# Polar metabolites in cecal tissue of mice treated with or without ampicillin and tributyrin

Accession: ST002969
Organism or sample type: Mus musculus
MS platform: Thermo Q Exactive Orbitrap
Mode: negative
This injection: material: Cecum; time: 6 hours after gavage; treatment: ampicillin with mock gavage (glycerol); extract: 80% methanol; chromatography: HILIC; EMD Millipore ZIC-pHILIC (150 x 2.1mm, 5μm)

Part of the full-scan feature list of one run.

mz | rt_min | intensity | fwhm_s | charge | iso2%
106.041 | 0.40 | 5.9e6 | 8 | 1 | -
107.036 | 0.40 | 9.3e5 | 8 | - | -
106.041 | 0.86 | 6.2e6 | 10 | 1 | -
107.036 | 0.86 | 1.0e6 | 8 | - | -
106.041 | 1.28 | 9.1e6 | 8 | 1 | 1
107.036 | 1.28 | 1.3e6 | 10 | 1 | -
110.036 | 1.28 | 6.2e5 | 12 | - | -
132.057 | 1.28 | 5.7e5 | 8 | - | -
145.052 | 1.28 | 5.2e5 | 8 | - | -
107.036 | 1.71 | 8.4e5 | 19 | - | -
751.530 | 1.87 | 1.5e6 | 13 | 1 | 20
489.278 | 1.87 | 1.3e6 | 15 | 1 | -
865.503 | 1.90 | 5.1e7 | 13 | 1 | 25
817.503 | 1.90 | 1.3e7 | 14 | 1 | -
473.283 | 1.90 | 6.6e6 | 13 | 1 | 8
841.503 | 1.90 | 3.6e6 | 13 | 1 | -
699.498 | 1.90 | 3.2e6 | 13 | 1 | -
843.518 | 1.90 | 2.7e6 | 13 | 1 | -
701.513 | 1.90 | 2.0e6 | 13 | 1 | 11
727.529 | 1.90 | 1.9e6 | 13 | 1 | 26
723.498 | 1.90 | 1.7e6 | 13 | 1 | -
839.488 | 1.90 | 1.5e6 | 13 | 1 | -
653.302 | 1.90 | 1.3e6 | 11 | 1 | 8
815.488 | 1.90 | 1.3e6 | 14 | 1 | -
725.513 | 1.90 | 1.3e6 | 13 | 1 | -
750.513 | 1.90 | 5.8e5 | 9 | - | -
465.304 | 1.93 | 1.6e8 | 11 | 1 | 3
819.518 | 1.93 | 1.6e7 | 13 | 1 | 25
463.289 | 1.93 | 5.9e6 | 13 | 1 | -
477.304 | 1.93 | 3.5e6 | 11 | 1 | -
793.503 | 1.93 | 3.4e6 | 14 | 1 | -
479.321 | 1.93 | 2.6e6 | 11 | 1 | -
791.488 | 1.93 | 1.9e6 | 14 | 1 | -
797.534 | 1.93 | 9.8e5 | 23 | - | -
491.320 | 1.93 | 9.1e5 | 11 | 1 | -
493.337 | 1.93 | 8.6e5 | 11 | 1 | -
298.943 | 1.96 | 1.6e6 | 13 | 1 | 4
769.503 | 1.96 | 2.5e6 | 23 | - | -
509.331 | 1.96 | 1.8e6 | 16 | 1 | -
507.315 | 1.96 | 1.5e6 | 18 | 1 | -
479.284 | 1.96 | 8.9e5 | 16 | 1 | -
495.315 | 1.96 | 8.8e5 | 18 | 1 | -
750.529 | 1.99 | 5.6e5 | 9 | - | -
645.562 | 1.99 | 5.2e5 | 11 | 1 | -
279.164 | 2.05 | 1.3e6 | 16 | 1 | 6
481.300 | 2.05 | 1.2e6 | 18 | - | -
637.361 | 2.05 | 1.1e6 | 7 | 1 | -
623.345 | 2.05 | 8.4e5 | 7 | 1 | -
651.376 | 2.05 | 8.2e5 | 7 | - | -
265.148 | 2.08 | 1.1e7 | 12 | 1 | 4
293.179 | 2.08 | 1.0e6 | 18 | 1 | -
309.174 | 2.08 | 6.5e5 | 14 | 1 | -
681.297 | 2.08 | 1.4e7 | 14 | 1 | 9
697.294 | 2.08 | 5.1e6 | 12 | 1 | 8
689.537 | 2.08 | 7.5e5 | 14 | 1 | 15
665.356 | 2.08 | 6.5e5 | 5 | - | -
847.444 | 2.08 | 6.4e5 | 9 | 1 | -
311.169 | 2.11 | 3.5e7 | 12 | 1 | 4
325.184 | 2.11 | 2.5e7 | 16 | 1 | 4
297.153 | 2.11 | 2.3e7 | 11 | 1 | 5
106.041 | 2.11 | 9.1e6 | 7 | 1 | -
339.200 | 2.11 | 8.9e6 | 18 | 1 | -
83.025 | 2.11 | 2.7e6 | 31 | - | -
307.159 | 2.11 | 1.7e6 | 11 | 1 | 53
293.143 | 2.11 | 1.4e6 | 11 | 1 | 43
283.137 | 2.11 | 1.1e6 | 11 | 1 | 8
107.037 | 2.11 | 1.1e6 | 7 | - | -
110.036 | 2.11 | 6.2e5 | 7 | - | -
132.057 | 2.11 | 5.9e5 | 7 | - | -
92.026 | 2.11 | 5.5e5 | 7 | - | -
145.052 | 2.11 | 5.3e5 | 7 | - | -
686.422 | 2.11 | 2.8e6 | 9 | 1 | 11
655.422 | 2.11 | 2.6e6 | 16 | 1 | 11
700.437 | 2.11 | 2.2e6 | 9 | 1 | 12
672.406 | 2.11 | 1.6e6 | 9 | 1 | 12
840.557 | 2.11 | 1.1e6 | 7 | 1 | -
490.358 | 2.11 | 9.1e5 | 9 | 1 | -
714.454 | 2.11 | 8.2e5 | 11 | 1 | -
778.513 | 2.11 | 5.6e5 | 7 | 1 | -
327.233 | 2.14 | 4.7e6 | 12 | 1 | -
269.122 | 2.14 | 1.4e6 | 7 | 1 | -
72.975 | 2.14 | 8.5e5 | 14 | - | -
275.169 | 2.14 | 7.5e5 | 9 | - | -
362.237 | 2.14 | 6.5e5 | 9 | - | -
323.169 | 2.14 | 6.5e5 | 11 | 1 | -
745.503 | 2.14 | 8.5e6 | 18 | - | -
715.610 | 2.14 | 1.3e6 | 9 | 1 | 15
719.490 | 2.14 | 1.1e6 | 9 | - | -
457.227 | 2.14 | 1.0e6 | 7 | 1 | -
733.503 | 2.14 | 6.8e5 | 9 | - | -
796.522 | 2.14 | 6.2e5 | 23 | - | -
759.518 | 2.14 | 5.5e5 | 7 | - | -
848.599 | 2.14 | 5.2e5 | 45 | - | -
283.264 | 2.17 | 5.0e7 | 12 | 1 | 2
403.306 | 2.17 | 2.7e7 | 16 | 1 | 4
281.249 | 2.17 | 1.2e7 | 14 | 1 | -
303.233 | 2.17 | 5.0e6 | 12 | 1 | 2
420.251 | 2.17 | 4.1e6 | 12 | 1 | 3
374.245 | 2.17 | 3.6e6 | 12 | - | -
116.929 | 2.17 | 1.8e6 | 10 | - | -
329.270 | 2.17 | 1.1e6 | 14 | 1 | 60
329.249 | 2.17 | 1.0e6 | 12 | 1 | -
305.249 | 2.17 | 9.7e5 | 12 | 1 | -
301.217 | 2.17 | 5.8e5 | 14 | 1 | -
255.106 | 2.17 | 5.8e5 | 7 | - | -
390.286 | 2.17 | 5.2e5 | 16 | 1 | -
747.519 | 2.17 | 6.7e7 | 9 | - | -
773.533 | 2.17 | 1.1e7 | 12 | - | -
459.203 | 2.17 | 6.2e6 | 14 | 1 | 4
605.406 | 2.17 | 5.4e6 | 9 | 1 | 8
771.518 | 2.17 | 4.4e6 | 25 | - | -
641.573 | 2.17 | 4.0e6 | 10 | 1 | 10
687.579 | 2.17 | 2.9e6 | 10 | 1 | 9
611.526 | 2.17 | 2.9e6 | 10 | 1 | -
659.548 | 2.17 | 2.5e6 | 10 | 1 | -
761.534 | 2.17 | 1.9e6 | 10 | 1 | 14
639.558 | 2.17 | 1.6e6 | 12 | 1 | -
723.595 | 2.17 | 1.3e6 | 14 | 1 | -
658.516 | 2.17 | 1.3e6 | 12 | 1 | -
601.412 | 2.17 | 1.2e6 | 10 | 1 | -
449.312 | 2.17 | 1.0e6 | 16 | 1 | -
656.501 | 2.17 | 8.2e5 | 9 | 1 | -
534.284 | 2.17 | 6.7e5 | 9 | - | -
556.268 | 2.17 | 6.6e5 | 9 | - | -
447.333 | 2.17 | 6.3e5 | 14 | 1 | -
654.486 | 2.17 | 6.0e5 | 9 | - | -
461.267 | 2.17 | 5.8e5 | 5 | - | -
743.485 | 2.17 | 5.7e5 | 21 | - | -
477.343 | 2.17 | 5.5e5 | 12 | 1 | -
375.275 | 2.19 | 5.2e7 | 16 | 1 | 3
279.233 | 2.19 | 9.9e6 | 14 | 1 | -
393.278 | 2.19 | 6.9e5 | 7 | - | -
365.247 | 2.19 | 6.0e5 | 9 | 1 | -
236.096 | 2.19 | 5.9e5 | 9 | - | -
613.542 | 2.20 | 1.0e7 | 10 | 1 | 11
528.273 | 2.20 | 4.1e6 | 9 | 1 | -
506.289 | 2.20 | 3.1e6 | 10 | 1 | -
695.565 | 2.20 | 2.9e6 | 7 | 1 | 15
667.533 | 2.20 | 2.2e6 | 9 | 1 | 12
609.510 | 2.20 | 1.6e6 | 10 | 1 | -
552.273 | 2.20 | 1.2e6 | 10 | 1 | -
637.542 | 2.20 | 9.1e5 | 10 | 1 | -
870.588 | 2.20 | 8.9e5 | 21 | 1 | -
847.591 | 2.20 | 8.4e5 | 36 | - | -
666.537 | 2.20 | 8.2e5 | 7 | - | -
798.543 | 2.20 | 8.2e5 | 10 | 1 | -
694.568 | 2.20 | 7.4e5 | 7 | - | -
542.289 | 2.20 | 6.5e5 | 10 | 1 | -
559.474 | 2.20 | 6.3e5 | 10 | 1 | -
557.458 | 2.20 | 5.7e5 | 10 | 1 | -
255.233 | 2.22 | 8.2e7 | 16 | 1 | 1
239.060 | 2.22 | 2.8e6 | 14 | - | -
347.244 | 2.22 | 8.9e5 | 16 | 1 | -
128.010 | 2.22 | 5.7e5 | 14 | - | -
277.217 | 2.22 | 5.6e5 | 14 | 1 | -
748.527 | 2.23 | 4.6e7 | 14 | 1 | -
722.514 | 2.23 | 4.1e7 | 12 | 1 | 25
746.513 | 2.23 | 3.4e7 | 12 | - | -
750.544 | 2.23 | 2.4e7 | 11 | 1 | 18
766.539 | 2.23 | 1.7e7 | 12 | 1 | 16
772.529 | 2.23 | 1.6e7 | 10 | - | -
764.524 | 2.23 | 1.3e7 | 12 | 1 | -
774.543 | 2.23 | 1.3e7 | 12 | 1 | -
585.510 | 2.23 | 8.9e6 | 10 | 1 | 8
790.539 | 2.23 | 6.9e6 | 12 | 1 | -
788.523 | 2.23 | 6.2e6 | 12 | 1 | -
770.512 | 2.23 | 3.5e6 | 10 | - | -
852.576 | 2.23 | 3.0e6 | 19 | - | -
778.577 | 2.23 | 2.0e6 | 12 | 1 | 25
744.499 | 2.23 | 1.5e6 | 12 | - | -
736.525 | 2.23 | 1.5e6 | 19 | 1 | -
630.486 | 2.23 | 1.4e6 | 12 | 1 | -
794.571 | 2.23 | 1.1e6 | 14 | 1 | 17
504.273 | 2.23 | 1.1e6 | 10 | 1 | -
734.512 | 2.23 | 8.3e5 | 12 | 1 | -
760.528 | 2.23 | 8.1e5 | 10 | - | -
868.571 | 2.23 | 8.0e5 | 19 | 1 | -
526.258 | 2.23 | 7.1e5 | 10 | 1 | -
694.482 | 2.23 | 6.5e5 | 16 | 1 | -
671.466 | 2.23 | 6.4e5 | 39 | 1 | -
253.217 | 2.25 | 1.8e6 | 14 | 1 | -
301.238 | 2.25 | 1.2e6 | 14 | 1 | -
223.028 | 2.25 | 6.1e5 | 18 | - | -
720.498 | 2.26 | 1.2e7 | 12 | 1 | -
762.508 | 2.26 | 1.1e7 | 12 | 1 | -
738.509 | 2.26 | 8.2e6 | 14 | 1 | -
742.540 | 2.26 | 7.6e6 | 16 | 1 | 23
740.524 | 2.26 | 6.5e6 | 16 | 1 | -
726.545 | 2.26 | 5.5e6 | 12 | 1 | 20
700.529 | 2.26 | 4.9e6 | 16 | 1 | 12
854.592 | 2.26 | 4.3e6 | 19 | 1 | -
698.514 | 2.26 | 4.0e6 | 16 | 1 | -
736.493 | 2.26 | 2.2e6 | 16 | 1 | -
447.134 | 2.26 | 1.8e6 | 14 | 1 | -
786.508 | 2.26 | 1.0e6 | 14 | 1 | -
672.498 | 2.26 | 8.7e5 | 18 | - | -
760.493 | 2.26 | 8.5e5 | 12 | 1 | -
708.499 | 2.26 | 6.7e5 | 11 | 1 | -
227.202 | 2.28 | 2.1e6 | 16 | 1 | -
297.243 | 2.28 | 8.5e5 | 19 | - | -
850.561 | 2.29 | 2.7e6 | 19 | 1 | -
843.560 | 2.29 | 1.1e6 | 23 | - | -
866.555 | 2.29 | 7.7e5 | 21 | - | -
826.561 | 2.32 | 8.9e6 | 20 | 1 | -
830.592 | 2.32 | 7.9e6 | 21 | 1 | 24
828.576 | 2.32 | 7.5e6 | 20 | 1 | -
714.509 | 2.32 | 3.7e6 | 16 | 1 | -
844.571 | 2.32 | 2.1e6 | 23 | 1 | -
824.546 | 2.32 | 2.1e6 | 21 | 1 | -
853.580 | 2.32 | 1.4e6 | 19 | - | -
712.493 | 2.32 | 8.2e5 | 16 | 1 | -
788.581 | 2.32 | 6.7e5 | 21 | 1 | -
802.561 | 2.35 | 2.5e7 | 21 | 1 | -
804.576 | 2.35 | 1.6e7 | 23 | 1 | 13
818.556 | 2.35 | 5.8e6 | 27 | 1 | -
820.571 | 2.35 | 3.7e6 | 29 | 1 | 12
800.545 | 2.35 | 2.9e6 | 21 | 1 | -
842.556 | 2.35 | 2.4e6 | 27 | - | -
716.524 | 2.35 | 1.6e6 | 18 | 1 | 12
840.540 | 2.35 | 6.0e5 | 18 | 1 | -
756.554 | 2.35 | 5.5e5 | 23 | - | -
697.481 | 2.35 | 5.3e5 | 36 | - | -
295.228 | 2.37 | 1.3e6 | 14 | 1 | -
293.176 | 2.37 | 6.7e5 | 11 | 1 | -
193.090 | 2.37 | 5.9e5 | 9 | - | -
776.545 | 2.38 | 4.1e6 | 18 | 1 | -
555.273 | 2.38 | 4.0e6 | 16 | 1 | -
846.587 | 2.38 | 1.6e6 | 30 | - | -
816.541 | 2.38 | 8.1e5 | 27 | 1 | -
199.170 | 2.40 | 1.1e6 | 13 | 1 | -
185.155 | 2.43 | 5.3e5 | 13 | 1 | -
509.289 | 2.44 | 9.8e5 | 16 | 1 | -
621.401 | 2.44 | 6.8e5 | 18 | 1 | -
507.273 | 2.44 | 6.1e5 | 14 | 1 | -
311.223 | 2.46 | 9.0e5 | 13 | 1 | -
483.273 | 2.47 | 8.7e5 | 14 | - | -
778.556 | 2.47 | 5.6e5 | 25 | - | -
171.139 | 2.52 | 6.1e6 | 13 | 1 | -
857.519 | 2.53 | 8.4e6 | 16 | 1 | -
855.504 | 2.53 | 1.9e6 | 18 | 1 | -
834.528 | 2.56 | 8.5e6 | 20 | 1 | -
810.530 | 2.56 | 5.2e6 | 22 | 1 | 29
859.534 | 2.56 | 4.6e6 | 16 | 1 | -
861.550 | 2.56 | 4.1e6 | 18 | 1 | 21
838.561 | 2.56 | 1.4e6 | 22 | - | -
833.519 | 2.59 | 7.2e6 | 16 | - | -
808.512 | 2.59 | 8.7e5 | 16 | 1 | -
831.505 | 2.59 | 7.2e5 | 16 | 1 | -
807.504 | 2.59 | 6.7e5 | 18 | - | -
786.530 | 2.62 | 4.8e6 | 20 | 1 | -
839.565 | 2.62 | 7.0e5 | 22 | 1 | -
788.546 | 2.65 | 6.7e6 | 23 | 1 | -
784.514 | 2.65 | 5.4e5 | 20 | 1 | -
157.123 | 2.67 | 4.7e6 | 9 | 1 | 1
199.044 | 2.67 | 8.1e5 | 7 | 1 | 3
760.515 | 2.71 | 1.0e6 | 22 | - | -
790.553 | 2.71 | 8.0e5 | 25 | - | -
151.040 | 2.73 | 1.1e6 | 11 | 1 | -
745.552 | 2.74 | 9.3e5 | 16 | 1 | -
106.041 | 2.76 | 4.4e6 | 29 | 1 | -
270.117 | 2.76 | 7.7e5 | 11 | 1 | 4
747.567 | 2.77 | 7.1e6 | 16 | 1 | 12
763.561 | 2.77 | 2.5e6 | 14 | 1 | 19
616.471 | 2.77 | 5.7e5 | 14 | 1 | -
439.188 | 2.80 | 6.4e5 | 13 | 1 | -
143.108 | 2.82 | 6.6e6 | 7 | 1 | -
121.030 | 2.82 | 8.3e5 | 9 | - | -
579.391 | 2.83 | 3.7e6 | 11 | 1 | 9
461.250 | 2.83 | 7.2e5 | 7 | 2 | -
577.375 | 2.83 | 5.6e5 | 11 | 1 | -
248.080 | 2.85 | 3.7e6 | 9 | 2 | -
540.331 | 2.86 | 1.1e8 | 9 | 1 | 5
568.362 | 2.86 | 4.7e7 | 9 | 1 | 6
500.279 | 2.86 | 3.1e7 | 9 | 1 | 3
564.331 | 2.86 | 1.3e7 | 9 | 1 | -
566.347 | 2.86 | 1.1e7 | 9 | 1 | -
524.279 | 2.86 | 1.1e7 | 9 | 1 | -
584.357 | 2.86 | 9.3e6 | 9 | 1 | 7
498.263 | 2.86 | 6.5e6 | 9 | 1 | -
528.310 | 2.86 | 2.4e6 | 9 | 1 | -
554.346 | 2.86 | 2.4e6 | 9 | 1 | -
582.342 | 2.86 | 2.3e6 | 9 | 1 | -
588.331 | 2.86 | 2.0e6 | 9 | 1 | -
508.340 | 2.86 | 1.7e6 | 9 | 1 | -
538.315 | 2.86 | 1.7e6 | 9 | 1 | -
494.326 | 2.86 | 1.1e6 | 11 | 1 | -
502.295 | 2.86 | 9.4e5 | 9 | 1 | -
512.299 | 2.86 | 9.4e5 | 7 | 1 | -
526.315 | 2.86 | 9.2e5 | 7 | 1 | -
512.269 | 2.86 | 9.2e5 | 7 | 1 | -
612.332 | 2.86 | 8.9e5 | 7 | 1 | -
498.289 | 2.86 | 8.8e5 | 7 | 1 | -
506.325 | 2.86 | 8.2e5 | 9 | 1 | -
492.346 | 2.86 | 7.3e5 | 11 | 1 | -
504.310 | 2.86 | 7.1e5 | 7 | 1 | -
469.267 | 2.86 | 6.9e5 | 7 | - | -
715.231 | 2.86 | 6.6e5 | 9 | - | -
510.253 | 2.86 | 6.1e5 | 5 | 1 | -
590.348 | 2.86 | 6.0e5 | 9 | 1 | -
462.257 | 2.86 | 5.6e5 | 9 | 2 | -
596.394 | 2.86 | 5.6e5 | 9 | 1 | -
463.284 | 2.86 | 5.5e5 | 9 | - | -
115.077 | 2.88 | 8.1e6 | 7 | 1 | -
348.102 | 2.88 | 5.2e6 | 7 | 1 | 4
112.986 | 2.88 | 2.0e6 | 7 | - | -
129.056 | 2.88 | 1.6e6 | 7 | 1 | -
237.125 | 2.88 | 1.6e6 | 9 | 1 | 7
207.060 | 2.88 | 1.4e6 | 7 | 1 | -
242.176 | 2.88 | 1.4e6 | 7 | 1 | -
129.092 | 2.88 | 1.4e6 | 7 | - | -
145.087 | 2.88 | 9.6e5 | 7 | - | -
171.103 | 2.88 | 8.5e5 | 7 | - | -
241.072 | 2.88 | 7.2e5 | 9 | 2 | -
188.039 | 2.88 | 7.0e5 | 7 | - | -
556.326 | 2.89 | 2.0e7 | 11 | 1 | 6
478.294 | 2.89 | 2.0e7 | 7 | 1 | -
480.310 | 2.89 | 1.4e7 | 7 | 1 | 4
514.285 | 2.89 | 1.1e7 | 7 | 1 | 4
452.279 | 2.89 | 9.2e6 | 7 | 1 | 5
476.279 | 2.89 | 8.7e6 | 7 | 1 | -
595.290 | 2.89 | 7.1e6 | 7 | 1 | -
464.315 | 2.89 | 5.1e6 | 9 | 1 | -
597.305 | 2.89 | 5.1e6 | 7 | 1 | -
619.290 | 2.89 | 4.7e6 | 7 | 1 | -
524.300 | 2.89 | 4.6e6 | 9 | 1 | 87
580.326 | 2.89 | 2.9e6 | 9 | 1 | -
462.300 | 2.89 | 2.6e6 | 9 | 1 | -
599.322 | 2.89 | 2.6e6 | 7 | 1 | 14
522.284 | 2.89 | 2.4e6 | 9 | 1 | -
571.290 | 2.89 | 2.2e6 | 7 | 1 | 8
450.263 | 2.89 | 2.0e6 | 7 | 1 | -
621.306 | 2.89 | 1.9e6 | 7 | 1 | -
544.307 | 2.89 | 1.9e6 | 9 | 1 | -
554.284 | 2.89 | 1.8e6 | 9 | 1 | -
553.306 | 2.89 | 1.4e6 | 7 | 1 | -
483.117 | 2.89 | 1.4e6 | 9 | 1 | -
438.300 | 2.89 | 1.4e6 | 5 | 1 | -
795.455 | 2.89 | 1.3e6 | 9 | 1 | 16
643.290 | 2.89 | 1.2e6 | 7 | 1 | -
552.312 | 2.89 | 1.2e6 | 9 | - | -
466.331 | 2.89 | 1.2e6 | 9 | 1 | -
843.436 | 2.89 | 1.1e6 | 7 | - | -
631.386 | 2.89 | 1.1e6 | 7 | 1 | -
554.327 | 2.89 | 9.7e5 | 7 | - | -
570.342 | 2.89 | 8.1e5 | 9 | 1 | 88
765.444 | 2.89 | 7.7e5 | 7 | 1 | -
526.351 | 2.89 | 7.4e5 | 7 | 1 | -
617.274 | 2.89 | 7.2e5 | 7 | - | -
466.294 | 2.89 | 5.5e5 | 7 | 1 | -
579.323 | 2.89 | 5.5e5 | 7 | - | -
570.321 | 2.91 | 6.5e5 | 9 | - | -
517.229 | 2.91 | 5.4e5 | 9 | 1 | -
116.929 | 3.06 | 5.3e5 | 41 | - | -
112.052 | 3.12 | 9.4e5 | 108 | 1 | -
75.009 | 3.33 | 1.7e7 | 41 | 1 | -
555.273 | 3.49 | 5.4e5 | 27 | 1 | 7
349.002 | 3.63 | 7.8e6 | 18 | 1 | 4
98.949 | 3.87 | 9.4e5 | 13 | - | -
112.986 | 3.99 | 5.7e6 | 13 | 1 | 1
172.991 | 3.99 | 9.4e5 | 13 | 1 | 5
68.996 | 3.99 | 9.0e5 | 13 | - | -
857.519 | 4.21 | 3.2e6 | 38 | 1 | -
855.504 | 4.24 | 7.3e5 | 38 | - | -
333.008 | 4.27 | 8.0e6 | 18 | 1 | 4
859.533 | 4.27 | 1.9e6 | 38 | 1 | -
188.039 | 4.33 | 2.6e6 | 13 | 1 | 5
182.046 | 4.33 | 8.3e5 | 13 | 1 | -
861.550 | 4.33 | 1.9e6 | 42 | 1 | -
120.901 | 4.42 | 9.5e5 | 11 | - | -
160.897 | 4.42 | 6.2e5 | 11 | - | -
116.907 | 4.45 | 3.0e6 | 11 | 1 | 96
162.894 | 4.45 | 6.3e5 | 11 | - | -
834.528 | 4.48 | 4.3e6 | 38 | 1 | -
833.519 | 4.48 | 3.4e6 | 38 | - | -
838.561 | 4.48 | 7.2e5 | 51 | - | -
810.530 | 4.54 | 2.6e6 | 47 | 1 | -
180.034 | 4.60 | 8.1e5 | 11 | 1 | 4
173.987 | 4.66 | 6.1e5 | 11 | 1 | 5
106.041 | 4.69 | 2.2e7 | 9 | 1 | 1
207.012 | 4.69 | 1.6e7 | 13 | 1 | 4
107.036 | 4.69 | 3.4e6 | 7 | 1 | -
109.041 | 4.69 | 1.5e6 | 11 | 1 | 3
145.052 | 4.69 | 1.3e6 | 9 | 1 | -
110.036 | 4.69 | 1.3e6 | 9 | 1 | 4
132.057 | 4.69 | 1.1e6 | 7 | 1 | 8
82.041 | 4.69 | 1.0e6 | 31 | 1 | -
92.026 | 4.69 | 8.9e5 | 11 | - | -
121.052 | 4.69 | 8.6e5 | 7 | - | -
91.030 | 4.69 | 8.2e5 | 9 | - | -
133.052 | 4.69 | 7.2e5 | 9 | - | -
120.057 | 4.69 | 6.6e5 | 9 | 1 | -
130.041 | 4.69 | 5.2e5 | 9 | - | -
83.025 | 4.72 | 3.4e6 | 43 | 1 | -
61.988 | 4.72 | 1.2e6 | 154 | - | -
135.971 | 4.72 | 5.4e5 | 9 | - | -
129.056 | 4.75 | 2.1e6 | 13 | 1 | -
199.007 | 4.75 | 6.8e5 | 9 | 1 | -
584.357 | 4.76 | 7.8e6 | 13 | 1 | 7
115.077 | 4.78 | 4.3e6 | 9 | 1 | -
137.024 | 4.78 | 1.5e6 | 9 | 1 | -
